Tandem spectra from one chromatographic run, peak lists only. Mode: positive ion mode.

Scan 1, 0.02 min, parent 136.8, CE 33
picco 118.9 int. 999

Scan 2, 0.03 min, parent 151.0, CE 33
picco 122.1 int. 66
picco 123.0 int. 449
picco 131.7 int. 223
picco 132.8 int. 999
picco 151.0 int. 191

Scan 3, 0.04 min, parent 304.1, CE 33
picco 199.0 int. 194
picco 286.2 int. 107
picco 286.9 int. 999

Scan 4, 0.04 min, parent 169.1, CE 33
picco 140.1 int. 66
picco 141.1 int. 999
picco 150.0 int. 90
picco 151.0 int. 306
picco 152.0 int. 93

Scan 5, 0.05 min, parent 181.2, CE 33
picco 132.2 int. 59
picco 132.9 int. 577
picco 133.9 int. 999
picco 135.0 int. 315
picco 162.2 int. 72
picco 163.1 int. 288
picco 164.1 int. 62

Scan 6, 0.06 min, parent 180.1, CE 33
picco 122.9 int. 59
picco 132.0 int. 125
picco 132.9 int. 807
picco 134.0 int. 703
picco 135.1 int. 216
picco 146.9 int. 75
picco 151.0 int. 64
picco 160.9 int. 192
picco 162.0 int. 213
picco 163.0 int. 999

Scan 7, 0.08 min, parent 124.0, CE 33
picco 67.9 int. 97
picco 106.0 int. 74
picco 106.9 int. 999
picco 123.9 int. 682

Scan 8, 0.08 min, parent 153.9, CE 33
picco 106.9 int. 54
picco 109.0 int. 44
picco 124.9 int. 63
picco 134.9 int. 255
picco 135.8 int. 999
picco 137.0 int. 58

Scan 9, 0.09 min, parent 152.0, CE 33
picco 109.0 int. 42
picco 123.0 int. 864
picco 124.1 int. 174
picco 125.0 int. 50
picco 132.9 int. 223
picco 134.2 int. 247
picco 134.9 int. 999
picco 152.1 int. 146

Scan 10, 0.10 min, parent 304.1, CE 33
picco 199.2 int. 205
picco 286.3 int. 187
picco 287.0 int. 999

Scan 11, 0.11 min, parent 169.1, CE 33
picco 122.1 int. 51
picco 123.1 int. 41
picco 139.9 int. 87
picco 141.0 int. 999
picco 149.9 int. 136
picco 151.0 int. 334
picco 152.0 int. 91

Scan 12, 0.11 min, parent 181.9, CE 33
picco 133.1 int. 551
picco 134.1 int. 999
picco 135.0 int. 339
picco 136.1 int. 56
picco 163.2 int. 124
picco 164.0 int. 262

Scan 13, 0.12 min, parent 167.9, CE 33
picco 121.0 int. 393
picco 122.0 int. 177
picco 123.0 int. 57
picco 134.7 int. 75
picco 139.0 int. 173
picco 139.9 int. 312
picco 149.0 int. 428
picco 149.9 int. 999
picco 151.1 int. 451

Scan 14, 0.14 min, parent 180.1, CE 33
picco 132.1 int. 101
picco 133.0 int. 811
picco 134.0 int. 999
picco 135.0 int. 266
picco 150.9 int. 52
picco 161.0 int. 146
picco 162.0 int. 235
picco 163.0 int. 995

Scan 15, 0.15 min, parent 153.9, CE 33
picco 107.1 int. 60
picco 109.0 int. 51
picco 125.0 int. 54
picco 134.9 int. 262
picco 135.9 int. 999
picco 153.9 int. 42

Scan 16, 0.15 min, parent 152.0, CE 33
picco 107.0 int. 47
picco 123.0 int. 932
picco 124.0 int. 165
picco 125.0 int. 48
picco 132.9 int. 215
picco 134.1 int. 174
picco 135.1 int. 999
picco 152.0 int. 148

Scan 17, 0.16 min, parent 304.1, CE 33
picco 199.1 int. 194
picco 286.4 int. 236
picco 287.0 int. 999

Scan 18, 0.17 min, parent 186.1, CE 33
picco 94.9 int. 108
picco 109.9 int. 394
picco 122.8 int. 51
picco 138.0 int. 122
picco 139.0 int. 240
picco 140.1 int. 51
picco 143.0 int. 66
picco 149.1 int. 89
picco 150.9 int. 91
picco 153.0 int. 114
picco 156.9 int. 344
picco 158.0 int. 92
picco 166.5 int. 68
picco 167.1 int. 798
picco 168.1 int. 580
picco 169.0 int. 999
picco 170.0 int. 278

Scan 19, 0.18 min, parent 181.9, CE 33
picco 133.0 int. 498
picco 134.0 int. 999
picco 134.9 int. 388
picco 136.1 int. 59
picco 163.0 int. 76
picco 163.9 int. 298

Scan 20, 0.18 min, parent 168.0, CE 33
picco 120.9 int. 359
picco 122.0 int. 154
picco 123.1 int. 88
picco 134.8 int. 50
picco 138.9 int. 125
picco 140.0 int. 231
picco 148.9 int. 351
picco 149.9 int. 999
picco 151.1 int. 507

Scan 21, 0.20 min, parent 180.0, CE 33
picco 123.1 int. 52
picco 132.0 int. 95
picco 132.9 int. 488
picco 133.9 int. 489
picco 134.9 int. 148
picco 146.9 int. 61
picco 151.0 int. 82
picco 152.1 int. 43
picco 160.9 int. 153
picco 162.0 int. 170
picco 163.0 int. 999

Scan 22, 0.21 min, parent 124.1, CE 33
picco 68.0 int. 94
picco 94.9 int. 48
picco 106.5 int. 186
picco 107.1 int. 999
picco 123.9 int. 799

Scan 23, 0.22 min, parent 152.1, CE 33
picco 107.0 int. 42
picco 122.9 int. 761
picco 124.1 int. 145
picco 132.9 int. 167
picco 134.1 int. 163
picco 135.0 int. 999
picco 152.0 int. 114

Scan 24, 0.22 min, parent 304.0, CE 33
picco 199.0 int. 200
picco 286.1 int. 93
picco 286.8 int. 999

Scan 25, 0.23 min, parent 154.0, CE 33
picco 106.9 int. 61
picco 109.1 int. 58
picco 121.0 int. 40
picco 125.0 int. 69
picco 135.1 int. 344
picco 135.8 int. 999
picco 137.0 int. 60

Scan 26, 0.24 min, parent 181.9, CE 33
picco 133.0 int. 502
picco 134.1 int. 999
picco 135.0 int. 374
picco 136.0 int. 54
picco 163.2 int. 108
picco 164.0 int. 196

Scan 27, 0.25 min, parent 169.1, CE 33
picco 122.0 int. 59
picco 123.0 int. 46
picco 140.0 int. 69
picco 140.9 int. 999
picco 150.1 int. 166
picco 151.1 int. 316
picco 152.1 int. 106

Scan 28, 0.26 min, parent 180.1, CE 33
picco 123.0 int. 55
picco 132.1 int. 140
picco 133.0 int. 705
picco 134.1 int. 750
picco 135.1 int. 197
picco 150.9 int. 61
picco 160.9 int. 146
picco 162.0 int. 220
picco 163.0 int. 999

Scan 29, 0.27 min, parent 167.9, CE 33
picco 120.2 int. 43
picco 120.9 int. 566
picco 121.9 int. 257
picco 123.1 int. 103
picco 125.0 int. 46
picco 134.9 int. 59
picco 139.0 int. 165
picco 140.1 int. 320
picco 149.1 int. 718
picco 149.9 int. 999
picco 151.0 int. 653
picco 168.0 int. 48

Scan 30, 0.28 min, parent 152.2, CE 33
picco 123.0 int. 622
picco 124.0 int. 128
picco 124.9 int. 44
picco 132.9 int. 121
picco 133.9 int. 102
picco 135.0 int. 999
picco 152.0 int. 98

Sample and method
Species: Nicotiana tabacum
This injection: material: leaf; strain: White Burley; method: LC-MS positive ion mode, Thermo LTQ
Project: M-CMV infected Nicotiana tabacum
Repository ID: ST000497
